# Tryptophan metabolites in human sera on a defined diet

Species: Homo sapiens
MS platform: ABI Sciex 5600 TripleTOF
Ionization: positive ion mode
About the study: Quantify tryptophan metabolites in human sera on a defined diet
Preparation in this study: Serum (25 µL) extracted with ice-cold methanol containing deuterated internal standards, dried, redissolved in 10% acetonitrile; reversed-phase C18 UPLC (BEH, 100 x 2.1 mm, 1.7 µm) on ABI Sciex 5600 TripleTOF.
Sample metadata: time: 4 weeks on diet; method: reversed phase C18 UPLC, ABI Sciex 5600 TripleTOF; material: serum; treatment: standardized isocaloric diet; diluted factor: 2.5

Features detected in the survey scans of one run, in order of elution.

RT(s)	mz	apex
226	234.008	2.0e2
226	200.149	1.9e2
226	271.289	1.8e2
226	107.058	1.7e2
226	112.084	1.6e2
226	171.095	1.6e2
226	215.149	1.5e2
226	122.975	1.5e2
226	217.885	1.4e2
226	152.085	1.3e2
226	103.965	1.3e2
226	170.113	1.3e2
226	184.904	1.3e2
226	120.091	1.2e2
226	138.068	1.1e2
226	177.074	1.1e2
226	128.076	1.0e2
226	144.996	9.8e1
226	141.068	9.6e1
226	140.001	9.6e1
226	303.918	9.5e1
226	241.909	9.3e1
226	355.153	9.2e1
226	100.940	8.7e1
226	179.088	8.7e1
226	150.040	8.6e1
226	184.152	6.6e1
226	131.128	5.0e1
226	119.967	4.8e1
228	177.108	3.0e2
228	141.000	1.5e2
228	86.102	1.5e2
228	270.921	1.1e2
228	99.052	1.1e2
228	258.914	8.0e1
228	111.974	6.0e1
228	102.021	6.0e1
230	213.134	7.4e2
230	236.967	5.2e2
230	197.934	4.4e2
